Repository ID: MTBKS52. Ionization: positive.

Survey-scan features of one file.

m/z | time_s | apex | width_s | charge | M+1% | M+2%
415.082 | 273 | 4.3e1 | 2 | - | - | -
147.049 | 273 | 1.6e1 | 3 | - | - | -
112.964 | 273 | 1.3e1 | 3 | - | - | -
111.023 | 274 | 3.5e1 | 11 | - | - | -
110.018 | 274 | 1.1e1 | 3 | - | - | -
128.954 | 275 | 4.8e1 | 18 | - | - | -
130.970 | 275 | 4.6e1 | 5 | - | - | -
378.079 | 277 | 3.6e1 | 2 | - | - | -
370.223 | 278 | 6.7e1 | 3 | - | - | -
163.133 | 278 | 4.9e1 | 2 | - | - | -
356.214 | 278 | 3.3e1 | 3 | - | - | -
488.254 | 278 | 1.3e1 | 4 | - | - | -
285.153 | 278 | 3.1e1 | 4 | - | - | -
591.082 | 278 | 2.1e1 | 3 | - | - | -
559.120 | 279 | 4.4e1 | 2 | - | - | -
112.020 | 279 | 1.7e1 | 11 | - | - | -
760.147 | 280 | 1.8e1 | 5 | - | - | -
790.141 | 280 | 1.3e1 | 4 | - | - | -
423.096 | 281 | 1.4e1 | 5 | - | - | -
130.965 | 281 | 4.5e1 | 4 | - | - | -
165.053 | 281 | 4.4e1 | 2 | - | - | -
667.138 | 281 | 2.7e1 | 3 | - | - | -
332.140 | 282 | 2.9e1 | 4 | - | - | -
263.082 | 282 | 3.4e1 | 3 | - | - | -
318.168 | 282 | 2.7e1 | 3 | - | - | -
111.983 | 282 | 1.7e1 | 6 | - | - | -
143.041 | 282 | 1.1e1 | 5 | - | - | -
557.123 | 283 | 3.7e1 | 3 | - | - | -
445.077 | 283 | 3.3e1 | 4 | - | - | -
110.021 | 283 | 1.3e1 | 6 | - | - | -
371.124 | 284 | 3.1e1 | 3 | - | - | -
736.328 | 285 | 1.9e1 | 3 | - | - | -
479.096 | 286 | 4.5e1 | 4 | - | - | -
141.963 | 287 | 3.5e1 | 4 | - | - | -
102.017 | 287 | 1.9e1 | 8 | - | - | -
158.003 | 287 | 3.4e1 | 13 | - | - | -
115.973 | 288 | 1.2e1 | 4 | - | - | -
577.109 | 288 | 6.7e1 | 8 | - | - | -
707.164 | 289 | 2.3e1 | 3 | - | - | -
130.012 | 290 | 1.5e1 | 7 | - | - | -
165.054 | 290 | 1.9e1 | 2 | - | - | -
147.046 | 291 | 7.2e1 | 3 | - | - | -
855.069 | 291 | 5.8e1 | 3 | - | - | -
854.069 | 291 | 4.7e1 | 4 | - | - | -
809.605 | 291 | 1.6e1 | 4 | - | - | -
1624.181 | 291 | 2.7e1 | 2 | - | - | -
177.052 | 292 | 7.4e1 | 5 | - | - | -
742.838 | 292 | 5.8e1 | 4 | - | - | -
763.115 | 292 | 5.0e1 | 5 | - | - | -
1625.206 | 292 | 3.9e1 | 3 | - | - | -
398.038 | 292 | 2.1e1 | 4 | - | - | -
1564.196 | 292 | 5.6e1 | 5 | 1 | 119 | 74
771.793 | 292 | 4.5e1 | 3 | - | - | -
782.603 | 292 | 3.9e1 | 3 | - | - | -
1595.170 | 293 | 6.8e1 | 4 | - | - | -
798.103 | 293 | 4.7e1 | 3 | - | - | -
813.106 | 293 | 4.2e1 | 4 | - | - | -
828.069 | 293 | 2.1e1 | 4 | - | - | -
433.075 | 293 | 1.3e1 | 4 | - | - | -
648.027 | 293 | 3.9e1 | 4 | - | - | -
624.233 | 293 | 3.6e1 | 9 | - | - | -
785.105 | 293 | 3.4e1 | 4 | - | - | -
810.100 | 293 | 2.2e1 | 6 | - | - | -
414.036 | 294 | 2.2e1 | 3 | - | - | -
946.214 | 294 | 2.7e1 | 3 | - | - | -
657.140 | 295 | 5.4e1 | 2 | - | - | -
578.104 | 295 | 2.2e1 | 5 | - | - | -
186.958 | 295 | 2.1e1 | 3 | - | - | -
110.022 | 295 | 1.1e1 | 7 | - | - | -
463.096 | 295 | 4.4e1 | 3 | - | - | -
141.959 | 295 | 2.7e1 | 9 | - | - | -
225.068 | 297 | 6.5e1 | 2 | - | - | -
677.153 | 297 | 6.2e1 | 3 | - | - | -
433.050 | 297 | 4.3e1 | 2 | - | - | -
111.988 | 297 | 1.7e1 | 4 | - | - | -
579.127 | 298 | 7.3e1 | 3 | - | - | -
355.104 | 298 | 5.4e1 | 4 | - | - | -
355.098 | 298 | 4.3e1 | 3 | - | - | -
130.010 | 298 | 1.9e1 | 7 | - | - | -
128.955 | 299 | 4.8e1 | 19 | - | - | -
111.983 | 299 | 1.7e1 | 4 | - | - | -
182.189 | 299 | 6.2e1 | 4 | - | - | -
113.966 | 299 | 5.6e1 | 17 | - | - | -
336.174 | 299 | 1.8e1 | 3 | - | - | -
158.003 | 300 | 3.1e1 | 21 | - | - | -
673.134 | 300 | 1.6e1 | 4 | - | - | -
171.989 | 300 | 1.1e1 | 6 | - | - | -
831.144 | 301 | 1.4e1 | 3 | - | - | -
569.270 | 301 | 7.3e1 | 3 | - | - | -
594.222 | 301 | 3.3e1 | 7 | - | - | -
661.123 | 302 | 2.6e1 | 2 | - | - | -
371.190 | 302 | 6.1e1 | 2 | - | - | -
493.102 | 302 | 4.4e1 | 4 | - | - | -
1330.152 | 302 | 2.6e1 | 2 | - | - | -
701.116 | 302 | 2.0e1 | 3 | - | - | -
565.106 | 302 | 1.4e1 | 4 | - | - | -
331.065 | 303 | 3.6e1 | 4 | - | - | -
693.065 | 303 | 1.8e1 | 2 | - | - | -
115.970 | 303 | 1.4e1 | 7 | - | - | -
186.955 | 304 | 2.4e1 | 7 | - | - | -
114.972 | 304 | 1.2e1 | 3 | - | - | -
773.139 | 305 | 1.8e1 | 4 | - | - | -
509.094 | 305 | 7.2e1 | 5 | - | - | -
145.932 | 305 | 1.2e1 | 4 | - | - | -
509.103 | 306 | 6.6e1 | 3 | - | - | -
401.131 | 306 | 1.7e1 | 4 | - | - | -
817.131 | 306 | 1.1e1 | 5 | - | - | -
838.327 | 307 | 1.4e1 | 3 | - | - | -
351.058 | 308 | 6.2e1 | 5 | - | - | -
787.137 | 308 | 4.7e1 | 4 | - | - | -
393.174 | 308 | 4.1e1 | 3 | - | - | -
133.103 | 308 | 2.5e1 | 4 | - | - | -
102.016 | 308 | 1.5e1 | 11 | - | - | -
824.055 | 310 | 2.2e1 | 6 | 1 | 53 | -
799.103 | 310 | 5.9e1 | 3 | - | - | -
171.987 | 311 | 1.5e1 | 3 | - | - | -
336.159 | 311 | 1.5e1 | 3 | - | - | -
113.968 | 311 | 6.2e1 | 15 | - | - | -
186.957 | 311 | 3.1e1 | 7 | - | - | -
504.153 | 312 | 1.8e1 | 3 | - | - | -
112.017 | 312 | 1.7e1 | 6 | - | - | -
130.012 | 312 | 1.5e1 | 6 | - | - | -
114.967 | 312 | 1.1e1 | 4 | - | - | -
477.252 | 312 | 5.4e1 | 3 | - | - | -
550.209 | 313 | 4.0e1 | 6 | - | - | -
801.163 | 313 | 2.6e1 | 5 | - | - | -
743.170 | 314 | 4.1e1 | 3 | - | - | -
401.135 | 314 | 6.8e1 | 3 | - | - | -
123.045 | 314 | 2.6e1 | 4 | - | - | -
797.218 | 314 | 1.8e1 | 3 | - | - | -
145.935 | 314 | 1.3e1 | 6 | - | - | -
263.959 | 315 | 2.9e1 | 3 | - | - | -
891.101 | 315 | 4.7e1 | 3 | 1 | 39 | -
741.141 | 316 | 3.2e1 | 4 | - | - | -
149.026 | 316 | 2.9e1 | 4 | - | - | -
186.957 | 316 | 3.0e1 | 4 | - | - | -
130.010 | 316 | 1.7e1 | 4 | - | - | -
1530.144 | 318 | 6.0e1 | 3 | - | - | -
592.003 | 318 | 5.9e1 | 4 | - | - | -
495.406 | 318 | 5.5e1 | 3 | - | - | -
1533.149 | 318 | 2.1e1 | 3 | - | - | -
731.207 | 318 | 2.0e1 | 4 | - | - | -
525.088 | 318 | 4.8e1 | 4 | - | - | -
757.152 | 318 | 3.1e1 | 4 | - | - | -
522.207 | 318 | 2.6e1 | 5 | - | - | -
493.617 | 318 | 2.5e1 | 2 | - | - | -
565.115 | 319 | 1.7e1 | 5 | - | - | -
633.018 | 319 | 2.4e1 | 6 | - | - | -
861.107 | 319 | 2.2e1 | 2 | - | - | -
507.079 | 320 | 3.5e1 | 2 | - | - | -
112.021 | 320 | 1.8e1 | 7 | - | - | -
130.013 | 321 | 1.4e1 | 5 | - | - | -
158.000 | 321 | 3.2e1 | 13 | - | - | -
169.979 | 321 | 1.2e1 | 5 | - | - | -
802.138 | 322 | 1.3e1 | 4 | - | - | -
141.960 | 323 | 4.1e1 | 25 | - | - | -
111.987 | 323 | 1.7e1 | 18 | - | - | -
182.972 | 323 | 1.4e1 | 3 | - | - | -
523.127 | 324 | 1.4e1 | 4 | - | - | -
520.198 | 325 | 3.6e1 | 8 | - | - | -
115.969 | 325 | 2.2e1 | 8 | - | - | -
867.188 | 325 | 1.6e1 | 5 | - | - | -
145.931 | 326 | 1.5e1 | 4 | - | - | -
154.992 | 326 | 1.4e1 | 4 | - | - | -
112.021 | 327 | 1.7e1 | 4 | - | - | -
209.078 | 328 | 1.5e1 | 4 | - | - | -
110.024 | 328 | 1.4e1 | 10 | - | - | -
128.951 | 329 | 4.3e1 | 7 | - | - | -
175.145 | 329 | 2.6e1 | 4 | - | - | -
169.974 | 329 | 1.3e1 | 5 | - | - | -
112.017 | 331 | 1.9e1 | 10 | - | - | -
112.962 | 331 | 1.3e1 | 21 | - | - | -
755.178 | 331 | 4.1e1 | 4 | - | - | -
186.954 | 331 | 3.6e1 | 16 | - | - | -
771.140 | 331 | 3.3e1 | 6 | - | - | -
447.201 | 331 | 2.2e1 | 6 | - | - | -
772.159 | 331 | 2.2e1 | 4 | - | - | -
756.199 | 331 | 1.5e1 | 3 | - | - | -
491.092 | 332 | 4.2e1 | 4 | - | - | -
711.121 | 332 | 4.1e1 | 5 | - | - | -
649.224 | 332 | 2.8e1 | 2 | - | - | -
759.146 | 332 | 7.1e1 | 2 | 1 | 50 | -
671.147 | 332 | 6.6e1 | 4 | 1 | 40 | -
130.007 | 332 | 2.0e1 | 5 | - | - | -
158.001 | 333 | 3.6e1 | 5 | - | - | -
557.121 | 334 | 5.0e1 | 3 | - | - | -
715.129 | 334 | 4.7e1 | 3 | - | - | -
177.048 | 334 | 1.2e1 | 4 | - | - | -
433.208 | 334 | 6.7e1 | 3 | - | - | -
595.246 | 334 | 5.4e1 | 4 | - | - | -
835.188 | 334 | 5.3e1 | 4 | - | - | -
592.164 | 334 | 4.2e1 | 3 | - | - | -
317.235 | 334 | 4.0e1 | 3 | - | - | -
635.242 | 335 | 2.8e1 | 3 | - | - | -
112.020 | 335 | 1.7e1 | 5 | - | - | -
111.991 | 335 | 1.5e1 | 7 | - | - | -
141.959 | 336 | 2.6e1 | 4 | - | - | -
186.954 | 339 | 3.0e1 | 6 | - | - | -
130.007 | 339 | 1.4e1 | 3 | - | - | -
771.177 | 340 | 6.7e1 | 4 | 1 | 41 | -
115.965 | 340 | 1.5e1 | 15 | - | - | -
130.969 | 340 | 5.9e1 | 68 | - | - | -
128.954 | 341 | 5.8e1 | 15 | - | - | -
769.133 | 341 | 4.8e1 | 6 | - | - | -
158.005 | 341 | 3.6e1 | 6 | - | - | -
145.931 | 341 | 1.5e1 | 5 | - | - | -
743.181 | 341 | 2.7e1 | 4 | - | - | -
102.021 | 341 | 1.8e1 | 6 | - | - | -
405.092 | 342 | 4.1e1 | 4 | - | - | -
877.152 | 342 | 1.6e1 | 4 | - | - | -
111.987 | 343 | 1.8e1 | 11 | - | - | -
713.173 | 343 | 1.1e1 | 4 | - | - | -
113.969 | 345 | 5.2e1 | 5 | - | - | -
158.001 | 345 | 4.1e1 | 13 | - | - | -
186.958 | 346 | 3.2e1 | 6 | - | - | -
213.145 | 346 | 5.4e1 | 3 | - | - | -
130.011 | 346 | 1.6e1 | 7 | - | - | -
413.016 | 347 | 5.3e1 | 4 | - | - | -
330.053 | 347 | 2.7e1 | 4 | - | - | -
331.064 | 347 | 6.6e1 | 4 | - | - | -
154.982 | 347 | 2.1e1 | 3 | - | - | -
111.983 | 348 | 2.0e1 | 4 | - | - | -
580.091 | 349 | 6.2e1 | 3 | - | - | -
128.956 | 350 | 4.3e1 | 5 | - | - | -
719.161 | 350 | 3.6e1 | 4 | - | - | -
1312.704 | 350 | 1.1e1 | 5 | - | - | -
759.141 | 350 | 4.6e1 | 5 | - | - | -
128.951 | 350 | 3.9e1 | 6 | - | - | -
186.955 | 350 | 2.8e1 | 5 | - | - | -
407.143 | 350 | 2.2e1 | 3 | - | - | -
100.513 | 351 | 1.2e1 | 6 | - | - | -
113.968 | 351 | 6.7e1 | 112 | - | - | -
111.988 | 353 | 1.5e1 | 6 | - | - | -
237.948 | 354 | 6.2e1 | 4 | - | - | -
139.038 | 354 | 5.7e1 | 5 | - | - | -
121.030 | 354 | 3.4e1 | 3 | - | - | -
233.980 | 354 | 3.4e1 | 4 | - | - | -
463.098 | 354 | 1.9e1 | 3 | - | - | -
232.967 | 355 | 1.2e1 | 4 | - | - | -
689.161 | 356 | 3.1e1 | 4 | - | - | -
157.998 | 356 | 3.1e1 | 9 | - | - | -
1023.358 | 357 | 4.3e1 | 5 | - | - | -
527.109 | 357 | 2.3e1 | 4 | - | - | -
358.126 | 357 | 2.0e1 | 4 | - | - | -
1288.782 | 357 | 1.5e1 | 5 | - | - | -
100.511 | 357 | 1.1e1 | 7 | - | - | -
169.979 | 358 | 1.5e1 | 4 | - | - | -
687.141 | 359 | 4.2e1 | 4 | - | - | -
130.010 | 359 | 1.9e1 | 9 | - | - | -
102.016 | 359 | 1.8e1 | 8 | - | - | -
186.957 | 359 | 3.0e1 | 8 | - | - | -
285.156 | 359 | 1.4e1 | 4 | - | - | -
193.118 | 360 | 3.9e1 | 3 | - | - | -
128.955 | 360 | 4.4e1 | 8 | - | - | -
282.044 | 360 | 2.8e1 | 3 | - | - | -
110.022 | 360 | 2.5e1 | 32 | - | - | -
115.967 | 362 | 1.1e1 | 4 | - | - | -
631.126 | 363 | 4.0e1 | 3 | - | - | -
353.068 | 363 | 2.7e1 | 3 | - | - | -
470.080 | 363 | 1.4e1 | 3 | - | - | -
156.965 | 363 | 1.2e1 | 8 | - | - | -
631.118 | 363 | 3.9e1 | 5 | - | - | -
141.964 | 364 | 3.7e1 | 3 | - | - | -
329.048 | 364 | 1.4e1 | 4 | - | - | -
113.015 | 365 | 1.1e1 | 4 | - | - | -
660.143 | 365 | 4.7e1 | 5 | - | - | -
100.510 | 365 | 1.1e1 | 4 | - | - | -
171.987 | 366 | 1.2e1 | 8 | - | - | -
671.144 | 366 | 5.4e1 | 3 | - | - | -
171.997 | 366 | 1.3e1 | 7 | - | - | -
158.004 | 367 | 3.4e1 | 7 | - | - | -
393.061 | 367 | 2.8e1 | 4 | - | - | -
629.078 | 368 | 4.2e1 | 4 | - | - | -
111.987 | 369 | 2.3e1 | 18 | - | - | -
159.964 | 369 | 1.4e1 | 3 | - | - | -
112.019 | 370 | 3.1e1 | 10 | - | - | -
100.513 | 370 | 1.4e1 | 14 | - | - | -
211.127 | 370 | 1.3e1 | 5 | - | - | -
169.972 | 370 | 1.2e1 | 5 | - | - | -
139.985 | 371 | 1.2e1 | 6 | - | - | -
130.011 | 372 | 1.9e1 | 13 | - | - | -
557.122 | 373 | 7.2e1 | 5 | - | - | -
186.953 | 373 | 3.2e1 | 7 | - | - | -
102.018 | 373 | 2.1e1 | 4 | - | - | -
823.255 | 373 | 1.9e1 | 3 | - | - | -
128.953 | 374 | 4.7e1 | 19 | - | - | -
479.129 | 374 | 1.1e1 | 4 | - | - | -
115.078 | 375 | 2.7e1 | 4 | - | - | -
171.993 | 375 | 1.1e1 | 7 | - | - | -
316.142 | 375 | 3.2e1 | 3 | - | - | -
186.956 | 377 | 3.9e1 | 10 | - | - | -
331.062 | 377 | 3.8e1 | 2 | - | - | -
115.968 | 377 | 1.7e1 | 9 | - | - | -
100.511 | 377 | 1.5e1 | 5 | - | - | -
157.999 | 378 | 3.4e1 | 7 | - | - | -
509.103 | 378 | 3.2e1 | 4 | - | - | -
430.098 | 379 | 5.8e1 | 3 | - | - | -
179.141 | 379 | 5.1e1 | 3 | - | - | -
110.021 | 379 | 2.2e1 | 15 | - | - | -
102.012 | 379 | 2.0e1 | 7 | - | - | -
161.130 | 379 | 2.7e1 | 4 | - | - | -
257.216 | 380 | 4.4e1 | 5 | - | - | -
714.236 | 380 | 4.2e1 | 3 | - | - | -
394.221 | 380 | 1.8e1 | 3 | - | - | -
301.241 | 380 | 6.7e1 | 4 | - | - | -
669.129 | 381 | 4.1e1 | 3 | - | - | -
457.078 | 381 | 4.7e1 | 3 | 1 | 35 | -
847.165 | 381 | 1.1e1 | 4 | - | - | -
158.003 | 382 | 4.1e1 | 6 | - | - | -
130.968 | 382 | 6.4e1 | 54 | - | - | -
447.193 | 382 | 4.5e1 | 3 | - | - | -
478.118 | 382 | 4.3e1 | 4 | - | - | -
114.973 | 383 | 1.2e1 | 6 | - | - | -
775.157 | 383 | 1.2e1 | 7 | - | - | -
803.138 | 384 | 5.0e1 | 4 | - | - | -
817.129 | 384 | 4.6e1 | 3 | - | - | -
141.961 | 384 | 3.5e1 | 17 | - | - | -
832.078 | 384 | 2.9e1 | 4 | - | - | -
743.150 | 384 | 2.6e1 | 4 | - | - | -
139.993 | 384 | 1.1e1 | 5 | - | - | -
778.163 | 384 | 5.7e1 | 5 | - | - | -
1579.293 | 384 | 5.1e1 | 3 | 1 | 84 | -
177.050 | 384 | 3.1e1 | 4 | - | - | -
130.011 | 384 | 2.0e1 | 13 | - | - | -
112.961 | 384 | 1.5e1 | 15 | - | - | -
844.130 | 384 | 1.4e1 | 3 | - | - | -
556.113 | 385 | 4.7e1 | 3 | - | - | -
600.295 | 385 | 3.2e1 | 4 | - | - | -
418.047 | 385 | 1.6e1 | 4 | - | - | -
282.217 | 385 | 1.4e1 | 2 | - | - | -
145.929 | 385 | 1.1e1 | 7 | - | - | -
281.209 | 385 | 3.5e1 | 5 | - | - | -
115.966 | 385 | 1.7e1 | 2 | - | - | -
154.990 | 386 | 1.8e1 | 4 | - | - | -
925.181 | 387 | 1.1e1 | 3 | - | - | -
729.139 | 388 | 5.6e1 | 4 | 1 | 50 | 29
186.953 | 389 | 3.7e1 | 9 | - | - | -
169.976 | 389 | 1.7e1 | 7 | - | - | -
159.961 | 389 | 1.4e1 | 4 | - | - | -
158.004 | 390 | 3.4e1 | 7 | - | - | -
128.954 | 393 | 5.5e1 | 38 | - | - | -
141.962 | 394 | 4.2e1 | 20 | - | - | -
158.001 | 394 | 3.3e1 | 6 | - | - | -
115.964 | 394 | 1.7e1 | 4 | - | - | -
779.162 | 394 | 1.4e1 | 4 | - | - | -
139.992 | 394 | 1.3e1 | 4 | - | - | -
1463.960 | 396 | 1.3e1 | 4 | - | - | -
186.949 | 397 | 3.7e1 | 4 | - | - | -
271.194 | 397 | 2.7e1 | 4 | - | - | -
549.266 | 398 | 6.2e1 | 5 | - | - | -
315.219 | 398 | 5.2e1 | 4 | - | - | -
130.011 | 399 | 1.8e1 | 10 | - | - | -
169.976 | 399 | 1.6e1 | 10 | - | - | -
111.986 | 401 | 2.2e1 | 7 | - | - | -
112.963 | 401 | 1.3e1 | 4 | - | - | -
186.953 | 401 | 4.1e1 | 7 | - | - | -
158.002 | 401 | 4.0e1 | 11 | - | - | -
114.971 | 401 | 1.5e1 | 12 | - | - | -
112.017 | 403 | 2.7e1 | 7 | - | - | -
145.934 | 403 | 1.1e1 | 4 | - | - | -
115.968 | 404 | 1.6e1 | 10 | - | - | -
159.111 | 404 | 1.2e1 | 5 | - | - | -
317.236 | 404 | 1.2e1 | 3 | - | - | -
112.020 | 408 | 3.2e1 | 20 | - | - | -
110.021 | 408 | 2.3e1 | 15 | - | - | -
111.984 | 409 | 1.8e1 | 5 | - | - | -
102.017 | 409 | 2.1e1 | 8 | - | - | -
169.973 | 409 | 1.9e1 | 8 | - | - | -
182.974 | 410 | 1.9e1 | 4 | - | - | -
100.513 | 411 | 1.7e1 | 12 | - | - | -
112.965 | 412 | 2.0e1 | 5 | - | - | -
114.977 | 412 | 1.5e1 | 8 | - | - | -
130.968 | 414 | 6.6e1 | 9 | - | - | -
130.013 | 414 | 2.0e1 | 8 | - | - | -
159.960 | 414 | 1.7e1 | 4 | - | - | -
599.134 | 414 | 1.5e1 | 4 | - | - | -
149.950 | 414 | 1.2e1 | 4 | - | - | -
143.955 | 415 | 1.1e1 | 5 | - | - | -
186.953 | 417 | 3.8e1 | 10 | - | - | -
145.933 | 417 | 1.1e1 | 7 | - | - | -
285.156 | 417 | 1.1e1 | 4 | - | - | -
141.959 | 418 | 3.9e1 | 4 | - | - | -
139.994 | 418 | 1.1e1 | 5 | - | - | -
139.991 | 418 | 1.6e1 | 9 | - | - | -
102.021 | 419 | 1.5e1 | 4 | - | - | -
115.967 | 419 | 1.6e1 | 11 | - | - | -
652.172 | 420 | 2.4e1 | 3 | - | - | -
169.978 | 420 | 1.6e1 | 5 | - | - | -
631.097 | 420 | 1.6e1 | 3 | - | - | -
100.511 | 420 | 1.5e1 | 5 | - | - | -
557.124 | 421 | 2.8e1 | 6 | - | - | -
497.104 | 421 | 5.8e1 | 4 | 1 | 27 | -
563.236 | 421 | 1.4e1 | 2 | - | - | -
141.963 | 422 | 3.8e1 | 6 | - | - | -
159.967 | 422 | 1.4e1 | 9 | - | - | -
130.968 | 423 | 6.2e1 | 10 | - | - | -
601.269 | 423 | 1.8e1 | 5 | - | - | -
139.988 | 424 | 1.3e1 | 6 | - | - | -
186.952 | 425 | 3.8e1 | 5 | - | - | -
171.995 | 425 | 1.2e1 | 7 | - | - | -
